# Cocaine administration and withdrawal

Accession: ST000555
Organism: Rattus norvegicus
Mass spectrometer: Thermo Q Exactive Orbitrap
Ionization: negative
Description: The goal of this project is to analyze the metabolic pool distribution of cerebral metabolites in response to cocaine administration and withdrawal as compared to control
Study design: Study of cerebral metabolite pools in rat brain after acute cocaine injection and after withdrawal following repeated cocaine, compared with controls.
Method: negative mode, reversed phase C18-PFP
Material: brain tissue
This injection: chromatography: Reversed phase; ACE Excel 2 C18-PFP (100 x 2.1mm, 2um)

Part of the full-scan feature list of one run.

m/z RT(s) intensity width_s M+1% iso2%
121.0 63 2.1e4 5 - -
533.2 63 8.2e3 2 26 -
791.4 63 1.8e4 2 16 7
145.0 63 1.3e4 2 - -
918.2 63 1.1e4 2 23 -
530.1 63 7.6e3 3 25 -
377.2 64 3.3e4 2 9 -
217.0 64 1.1e4 2 - -
242.1 64 9.4e3 2 - -
122.0 65 4.1e4 2 8 3
254.1 65 1.7e4 2 - -
413.2 66 1.5e4 3 - -
165.0 66 3.2e4 12 - -
849.1 66 1.0e4 3 38 29
299.1 67 2.9e4 2 11 -
276.1 67 1.6e4 6 27 -
577.3 67 1.3e4 3 27 13
355.1 68 1.5e4 3 24 -
286.0 68 8.2e3 2 - -
702.0 68 7.5e3 2 34 -
322.2 68 7.3e3 2 25 -
542.1 68 7.1e3 3 40 -
233.0 69 1.0e4 2 - -
494.2 70 4.0e4 2 - -
361.1 70 9.5e3 2 - -
929.1 70 6.9e3 2 - -
359.1 71 8.6e3 3 35 -
168.0 71 4.2e4 3 13 -
135.0 71 3.9e4 3 9 -
216.1 71 1.1e4 2 13 -
413.2 71 6.4e3 2 - -
180.1 72 4.7e4 3 12 -
358.1 72 1.7e4 2 - -
235.0 73 7.0e3 4 - -
191.1 74 9.3e3 3 - -
206.1 75 3.2e4 3 17 -
446.9 75 1.4e4 2 26 6
236.1 75 1.2e4 3 - -
693.1 75 8.7e3 2 49 -
162.1 75 8.0e3 4 - -
299.1 75 6.2e3 2 - -
466.0 75 2.2e4 2 27 7
277.1 75 9.0e3 4 - -
230.2 76 6.3e3 3 - -
461.2 77 8.1e3 2 26 -
575.8 77 7.9e3 5 25 -
396.3 77 7.2e3 2 33 -
181.0 77 6.8e3 2 - -
335.1 78 1.4e4 2 36 -
575.2 78 2.5e4 3 22 8
398.2 79 1.8e4 2 - -
137.0 79 9.7e3 2 - -
499.3 79 9.0e3 2 - -
407.2 79 6.5e3 2 - -
273.1 79 1.2e4 2 - -
582.3 79 6.4e3 2 54 27
588.3 79 6.2e3 3 - -
370.1 80 1.8e4 2 - -
473.0 80 8.3e3 2 - -
656.3 80 4.5e4 2 13 3
385.2 80 3.0e4 2 26 7
514.9 80 1.6e4 2 - -
802.9 80 1.6e4 2 42 14
344.1 81 3.1e4 2 12 -
329.1 81 1.5e4 2 - -
579.3 81 1.4e4 3 35 -
883.7 81 1.0e4 2 44 -
760.2 81 9.6e3 3 - -
858.0 81 3.2e4 2 50 -
188.1 81 3.1e4 2 14 -
224.2 81 2.0e4 2 20 -
957.7 81 1.8e4 2 29 -
503.0 81 1.4e4 2 - -
581.3 81 1.3e4 2 - -
922.9 81 7.2e3 2 - -
148.1 81 6.8e3 2 - -
116.1 81 1.4e4 3 - -
266.2 81 1.2e4 2 - -
362.2 81 7.3e3 2 - -
829.6 81 7.0e3 3 71 -
267.2 81 6.1e3 2 - -
401.2 82 3.5e4 2 22 -
274.1 82 2.1e4 2 13 16
358.2 82 1.5e4 2 19 -
661.9 82 1.3e4 2 17 -
440.2 82 8.6e3 3 29 -
982.5 82 2.0e4 3 - -
869.4 82 7.2e3 3 - -
194.0 83 2.7e4 2 16 15
481.1 83 6.2e3 2 - -
438.0 83 3.9e4 2 32 -
399.2 83 1.2e4 2 - -
149.0 83 7.6e3 2 14 -
269.1 83 6.9e3 2 - -
283.2 83 6.5e3 2 - -
289.0 84 2.5e4 2 20 -
155.1 84 1.8e4 2 7 -
894.1 84 1.2e4 3 - -
190.0 84 9.4e3 2 - -
306.1 84 9.1e3 2 - -
629.1 84 7.9e3 1 - -
199.1 84 7.2e3 5 - -
520.1 84 7.0e3 3 - -
495.1 84 6.9e3 2 - -
200.3 84 6.7e3 4 - -
344.1 84 4.3e4 2 16 -
386.2 84 2.5e4 1 16 9
587.8 84 1.6e4 2 - -
417.1 84 8.9e3 2 31 15
553.3 84 6.5e3 2 - -
553.9 84 4.0e4 2 24 -
179.1 84 3.0e4 2 19 -
423.0 84 2.5e4 1 26 -
329.1 84 2.4e4 2 16 -
173.1 84 7.7e3 2 - -
462.0 85 4.8e4 1 25 12
381.2 85 2.0e4 2 19 8
769.9 85 1.0e4 3 - -
404.1 85 7.9e3 2 - -
342.0 85 6.7e3 3 - -
298.2 85 6.1e3 2 - -
678.2 85 1.4e4 1 45 -
146.1 85 1.1e4 2 - -
529.1 85 9.9e3 2 - -
116.1 85 9.4e3 2 - -
528.4 85 7.4e3 3 - -
88.0 85 6.9e3 2 - -
769.5 85 6.2e3 3 54 -
380.2 86 2.9e4 2 - -
125.0 86 9.4e3 2 - -
302.2 86 6.9e3 2 - -
290.1 87 1.5e4 2 15 14
622.3 87 7.5e3 2 - -
204.0 87 3.9e4 2 18 -
501.2 87 2.5e4 2 29 -
454.2 87 1.6e4 2 24 -
400.2 87 1.3e4 2 23 18
160.0 87 1.1e4 1 - -
317.1 87 7.2e3 2 - -
236.1 88 1.4e4 2 - -
495.1 88 9.8e3 2 - -
224.0 88 8.7e3 2 - -
272.2 88 8.4e3 2 - -
453.3 88 1.1e4 2 - -
244.2 88 9.5e3 2 - -
243.1 88 3.1e4 2 - -
440.2 88 9.3e3 3 32 -
197.1 88 6.8e3 26 - -
166.2 88 6.5e3 3 - -
626.9 89 4.5e4 3 - -
350.1 89 2.0e4 5 27 19
465.2 89 1.1e4 2 36 -
219.1 89 1.1e4 2 - -
256.2 89 7.0e3 2 - -
438.2 89 6.9e3 2 - -
714.1 89 6.1e3 3 - -
221.2 89 2.9e4 2 11 -
324.2 89 1.5e4 1 - -
289.2 89 1.1e4 2 - -
216.0 90 4.7e4 2 7 -
622.0 90 3.3e4 3 21 -
206.1 90 2.1e4 2 11 -
419.2 90 1.2e4 2 - -
301.2 90 7.3e3 2 - -
475.2 90 7.0e3 2 - -
274.1 90 1.6e4 2 - -
259.2 90 1.5e4 2 13 -
302.1 90 8.4e3 2 - -
700.1 90 7.6e3 2 29 26
229.2 90 7.2e3 2 - -
299.1 90 6.6e3 2 - -
257.2 91 3.4e4 2 - -
680.0 91 1.3e4 2 - -
228.1 91 1.0e4 2 - -
606.1 91 9.9e3 2 35 -
305.2 91 7.3e3 1 - -
427.2 91 6.2e3 2 - -
812.1 91 2.4e4 1 - -
451.0 91 1.1e4 2 - -
833.3 91 9.8e3 3 - -
476.2 91 9.7e3 4 48 -
503.2 91 9.6e3 2 27 -
468.1 91 9.2e3 1 - -
972.9 91 8.7e3 3 - -
629.1 91 8.1e3 2 51 -
736.1 92 2.9e4 1 40 12
681.1 92 1.5e4 2 32 15
567.1 92 3.0e4 5 - -
330.1 92 2.6e4 2 24 -
542.9 92 2.2e4 3 23 15
835.1 92 1.9e4 2 35 13
598.0 92 1.5e4 2 - -
865.8 92 9.9e3 3 34 26
444.2 92 9.6e3 2 - -
301.2 92 7.8e3 2 - -
712.1 92 6.5e3 3 - -
208.1 93 3.0e4 2 15 -
804.8 93 2.8e4 1 18 -
825.1 93 1.2e4 2 52 -
557.2 93 1.1e4 3 24 -
